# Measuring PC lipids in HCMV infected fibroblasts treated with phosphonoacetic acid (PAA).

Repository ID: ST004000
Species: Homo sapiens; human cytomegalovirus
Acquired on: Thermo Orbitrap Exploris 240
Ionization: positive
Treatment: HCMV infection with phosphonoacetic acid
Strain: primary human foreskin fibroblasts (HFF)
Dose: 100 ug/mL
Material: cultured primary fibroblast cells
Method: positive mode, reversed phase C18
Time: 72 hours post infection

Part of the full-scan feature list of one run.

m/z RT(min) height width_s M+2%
696.650 9.88 1.4e5 9 -
662.681 9.88 9.4e4 5 -
394.347 9.88 7.4e4 15 -
882.730 9.88 7.4e4 15 -
1396.935 9.90 1.2e5 9 -
608.569 9.90 6.2e4 5 -
558.451 9.90 6.1e4 5 -
780.744 9.90 6.1e4 6 -
1091.688 9.90 6.1e4 13 -
647.459 9.91 8.6e5 6 11
925.744 9.91 1.6e5 24 -
705.421 9.91 7.0e4 16 -
788.544 9.91 6.5e4 6 -
912.741 9.95 1.2e5 11 -
476.907 9.95 6.7e4 22 -
651.866 9.95 6.1e4 22 -
318.244 9.96 9.7e4 11 -
682.487 9.96 8.1e4 6 -
716.676 9.96 6.3e4 8 -
924.740 9.98 2.7e5 32 -
1416.990 9.98 2.1e5 8 -
1421.946 9.98 1.2e5 13 -
661.617 9.98 1.1e5 29 -
764.713 9.98 1.0e5 4 -
835.239 9.98 9.4e4 25 -
727.621 9.98 7.8e4 4 -
810.600 9.98 7.8e4 10 -
1440.991 9.98 7.6e4 7 -
838.838 9.98 6.4e4 14 -
722.666 9.99 2.1e5 5 -
806.760 9.99 1.0e5 4 -
492.884 9.99 8.1e4 49 -
278.245 9.99 8.0e4 11 -
362.926 10.01 1.5e5 27 -
311.294 10.01 6.4e4 11 -
1422.950 10.03 9.9e4 8 -
950.756 10.04 1.7e5 21 -
614.483 10.04 8.1e4 15 -
443.220 10.04 7.6e4 9 -
467.383 10.06 7.9e4 20 -
